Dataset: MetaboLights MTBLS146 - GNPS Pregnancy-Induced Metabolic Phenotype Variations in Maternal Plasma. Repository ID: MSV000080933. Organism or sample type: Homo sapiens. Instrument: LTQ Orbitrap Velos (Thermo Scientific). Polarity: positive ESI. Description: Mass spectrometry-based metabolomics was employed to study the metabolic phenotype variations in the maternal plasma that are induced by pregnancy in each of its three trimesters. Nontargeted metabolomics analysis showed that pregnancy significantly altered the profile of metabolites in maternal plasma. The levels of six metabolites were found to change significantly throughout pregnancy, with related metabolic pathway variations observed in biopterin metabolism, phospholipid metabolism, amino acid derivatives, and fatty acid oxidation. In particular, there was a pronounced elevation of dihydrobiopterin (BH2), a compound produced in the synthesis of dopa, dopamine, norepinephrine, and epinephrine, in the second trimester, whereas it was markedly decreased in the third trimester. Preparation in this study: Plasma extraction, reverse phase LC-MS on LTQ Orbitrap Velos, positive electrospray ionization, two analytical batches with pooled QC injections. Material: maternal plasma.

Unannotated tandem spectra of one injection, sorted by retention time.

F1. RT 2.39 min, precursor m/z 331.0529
{"ions": [[225.073, 0.118], [251.067, 0.022], [269.074, 0.268], [271.067, 0.034], [287.155, 1.000]]}

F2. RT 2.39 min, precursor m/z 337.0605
{"ions": [[132.062, 0.075], [138.091, 0.070], [146.039, 0.043], [160.053, 0.032], [175.079, 0.230], [178.042, 0.032], [203.098, 1.000], [204.035, 0.691], [213.082, 0.034], [217.096, 0.674], [221.088, 0.139], [233.095, 0.203], [235.120, 0.041], [247.117, 0.935], [275.124, 0.075], [279.120, 0.654], [291.100, 0.174], [293.154, 0.136]]}

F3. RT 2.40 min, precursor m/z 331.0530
{"ions": [[225.103, 0.127], [269.126, 0.279], [271.102, 0.025], [287.162, 1.000]]}

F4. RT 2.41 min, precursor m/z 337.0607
{"ions": [[132.073, 0.078], [138.108, 0.070], [146.070, 0.039], [175.105, 0.205], [178.072, 0.036], [203.081, 1.000], [204.027, 0.733], [217.109, 0.637], [221.089, 0.109], [233.113, 0.219], [235.145, 0.038], [247.125, 0.977], [275.165, 0.070], [277.110, 0.031], [279.139, 0.679], [291.150, 0.171], [293.147, 0.130], [319.137, 0.030]]}

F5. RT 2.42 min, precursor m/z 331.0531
{"ions": [[225.055, 0.106], [269.121, 0.280], [271.086, 0.027], [287.144, 1.000], [313.285, 0.022]]}

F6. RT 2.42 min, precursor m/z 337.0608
{"ions": [[132.135, 0.067], [138.126, 0.060], [146.073, 0.042], [160.058, 0.033], [175.096, 0.222], [178.038, 0.040], [203.110, 1.000], [204.041, 0.711], [217.094, 0.648], [221.112, 0.130], [233.119, 0.219], [235.123, 0.033], [247.137, 0.990], [275.144, 0.080], [279.151, 0.634], [291.105, 0.166], [293.130, 0.126], [319.149, 0.036]]}

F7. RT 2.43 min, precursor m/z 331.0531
{"ions": [[225.058, 0.108], [269.108, 0.271], [270.978, 0.028], [287.113, 1.000], [313.360, 0.023]]}

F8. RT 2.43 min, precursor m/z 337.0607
{"ions": [[132.004, 0.072], [138.066, 0.065], [146.045, 0.038], [160.051, 0.033], [175.049, 0.234], [178.011, 0.046], [203.065, 1.000], [204.014, 0.692], [205.031, 0.028], [217.052, 0.634], [221.078, 0.113], [233.073, 0.203], [247.067, 0.966], [275.102, 0.065], [279.085, 0.635], [291.093, 0.158], [293.128, 0.118], [319.066, 0.037]]}

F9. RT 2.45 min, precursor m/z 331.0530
{"ions": [[225.087, 0.109], [251.182, 0.026], [269.131, 0.261], [271.026, 0.030], [287.150, 1.000]]}

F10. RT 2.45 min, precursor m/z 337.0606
{"ions": [[132.066, 0.073], [138.085, 0.071], [146.061, 0.044], [160.043, 0.037], [175.097, 0.225], [178.045, 0.038], [203.108, 1.000], [204.041, 0.653], [217.099, 0.611], [221.094, 0.102], [233.097, 0.193], [235.154, 0.031], [247.114, 0.977], [275.155, 0.069], [279.141, 0.629], [291.147, 0.172], [293.159, 0.118], [319.166, 0.031]]}

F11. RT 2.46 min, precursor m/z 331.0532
{"ions": [[225.058, 0.114], [269.095, 0.267], [271.071, 0.028], [287.135, 1.000], [313.236, 0.028]]}

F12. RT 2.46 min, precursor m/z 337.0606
{"ions": [[132.063, 0.072], [138.106, 0.069], [146.078, 0.039], [175.109, 0.221], [178.096, 0.048], [203.124, 1.000], [204.061, 0.688], [205.097, 0.032], [217.109, 0.604], [221.113, 0.109], [233.128, 0.200], [247.138, 0.910], [248.071, 0.031], [275.166, 0.061], [279.174, 0.630], [291.139, 0.152], [293.205, 0.125], [319.179, 0.034]]}

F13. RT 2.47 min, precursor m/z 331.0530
{"ions": [[225.108, 0.119], [243.124, 0.022], [269.162, 0.308], [271.115, 0.033], [287.136, 1.000], [287.862, 0.033]]}

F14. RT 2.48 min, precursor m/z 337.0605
{"ions": [[132.058, 0.071], [138.079, 0.064], [146.027, 0.035], [160.047, 0.034], [175.095, 0.217], [178.009, 0.046], [203.082, 1.000], [204.019, 0.702], [217.075, 0.633], [221.102, 0.129], [233.079, 0.208], [235.204, 0.030], [247.106, 0.970], [275.145, 0.076], [279.113, 0.606], [291.127, 0.178], [293.139, 0.123], [319.137, 0.038]]}

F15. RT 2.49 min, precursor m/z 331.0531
{"ions": [[225.055, 0.120], [251.150, 0.020], [269.095, 0.297], [271.093, 0.026], [287.070, 1.000], [287.690, 0.031], [313.283, 0.022]]}

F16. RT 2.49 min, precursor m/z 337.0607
{"ions": [[132.040, 0.077], [138.102, 0.070], [146.057, 0.045], [160.091, 0.036], [175.096, 0.230], [178.015, 0.040], [203.111, 1.000], [204.036, 0.710], [217.073, 0.633], [221.085, 0.129], [233.101, 0.198], [235.101, 0.036], [247.126, 0.953], [275.138, 0.064], [279.115, 0.632], [279.845, 0.034], [291.122, 0.174], [293.156, 0.125]]}

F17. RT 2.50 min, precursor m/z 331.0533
{"ions": [[225.056, 0.110], [269.068, 0.263], [271.068, 0.026], [287.107, 1.000]]}

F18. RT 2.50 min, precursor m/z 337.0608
{"ions": [[132.066, 0.074], [138.127, 0.062], [146.061, 0.048], [160.061, 0.032], [175.083, 0.249], [178.050, 0.046], [203.102, 1.000], [204.025, 0.690], [213.086, 0.027], [217.063, 0.592], [221.096, 0.125], [233.091, 0.197], [235.182, 0.037], [247.118, 0.935], [275.139, 0.062], [279.146, 0.636], [291.131, 0.159], [293.136, 0.135]]}

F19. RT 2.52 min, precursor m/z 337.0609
{"ions": [[132.052, 0.066], [138.116, 0.069], [146.051, 0.046], [160.146, 0.031], [175.090, 0.216], [178.054, 0.045], [203.105, 1.000], [204.032, 0.705], [217.066, 0.646], [221.106, 0.123], [233.095, 0.212], [235.100, 0.036], [247.132, 0.947], [275.104, 0.062], [277.099, 0.035], [279.141, 0.638], [291.153, 0.170], [293.149, 0.132]]}

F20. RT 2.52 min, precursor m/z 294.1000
{"ions": [[132.135, 0.169], [133.110, 0.078], [160.093, 1.000], [161.088, 0.625], [247.178, 0.070], [248.167, 0.092]]}

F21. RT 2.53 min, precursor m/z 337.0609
{"ions": [[132.070, 0.087], [138.074, 0.068], [146.066, 0.044], [160.050, 0.036], [175.071, 0.232], [178.021, 0.045], [203.107, 1.000], [204.040, 0.737], [217.081, 0.688], [221.093, 0.136], [233.084, 0.210], [235.195, 0.030], [247.081, 0.966], [275.145, 0.068], [279.110, 0.659], [291.117, 0.190], [293.119, 0.132], [319.124, 0.035]]}

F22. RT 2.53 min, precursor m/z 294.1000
{"ions": [[132.095, 0.182], [133.069, 0.111], [160.080, 1.000], [161.048, 0.916], [247.130, 0.065], [248.141, 0.150]]}

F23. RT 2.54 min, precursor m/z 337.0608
{"ions": [[132.041, 0.070], [138.096, 0.069], [146.045, 0.047], [160.047, 0.032], [175.072, 0.241], [178.038, 0.044], [203.057, 1.000], [204.015, 0.706], [217.080, 0.678], [221.087, 0.133], [233.103, 0.211], [235.067, 0.030], [247.110, 0.985], [275.136, 0.069], [277.059, 0.033], [279.130, 0.642], [291.092, 0.188], [293.146, 0.134]]}

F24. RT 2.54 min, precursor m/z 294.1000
{"ions": [[132.102, 0.169], [133.120, 0.115], [160.078, 1.000], [161.084, 0.885], [247.170, 0.064], [248.172, 0.134]]}

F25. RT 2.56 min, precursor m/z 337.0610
{"ions": [[132.013, 0.068], [138.095, 0.069], [146.041, 0.040], [160.052, 0.033], [175.073, 0.251], [178.041, 0.043], [203.098, 1.000], [204.028, 0.708], [217.062, 0.653], [221.083, 0.131], [233.070, 0.216], [235.078, 0.031], [247.081, 0.926], [275.108, 0.069], [277.099, 0.036], [279.095, 0.642], [291.087, 0.175], [293.132, 0.141]]}

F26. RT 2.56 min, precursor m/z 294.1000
{"ions": [[132.097, 0.161], [133.117, 0.079], [160.088, 1.000], [161.059, 0.626], [247.144, 0.069], [248.152, 0.121]]}

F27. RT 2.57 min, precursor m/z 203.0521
{"ions": [[100.139, 0.252], [113.061, 0.087], [118.099, 0.282], [126.166, 0.064], [129.137, 0.268], [133.117, 0.254], [135.168, 0.081], [143.100, 0.526], [145.077, 0.075], [157.132, 0.277], [158.194, 0.385], [159.107, 0.249], [160.122, 0.356], [172.098, 0.512], [175.037, 0.376], [175.833, 0.056], [185.095, 1.000], [186.110, 0.120]]}

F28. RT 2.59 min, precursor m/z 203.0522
{"ions": [[70.081, 0.096], [115.116, 0.109], [116.141, 0.243], [118.132, 0.313], [129.047, 0.127], [133.169, 0.232], [135.017, 0.108], [143.065, 0.479], [146.150, 0.108], [150.114, 0.094], [157.095, 0.337], [158.087, 0.341], [159.092, 0.355], [160.050, 0.213], [161.183, 0.222], [172.123, 0.343], [175.166, 0.552], [185.084, 1.000]]}

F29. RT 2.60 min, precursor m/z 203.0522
{"ions": [[83.108, 0.074], [118.002, 0.133], [125.152, 0.078], [129.170, 0.199], [135.106, 0.094], [143.109, 0.413], [149.870, 0.079], [157.146, 0.281], [158.139, 0.428], [159.163, 0.313], [160.148, 0.304], [161.126, 0.106], [171.124, 0.216], [172.129, 0.245], [174.076, 0.074], [175.096, 0.264], [184.151, 0.075], [185.173, 1.000]]}

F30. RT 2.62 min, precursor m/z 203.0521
{"ions": [[81.083, 0.036], [83.107, 0.033], [129.106, 0.121], [129.978, 0.131], [131.074, 0.047], [143.078, 0.321], [150.064, 0.045], [157.065, 0.361], [158.202, 0.490], [159.172, 0.139], [161.108, 0.262], [170.206, 0.036], [171.125, 0.186], [172.210, 0.330], [173.096, 0.114], [185.116, 1.000], [185.985, 0.109], [188.122, 0.060]]}
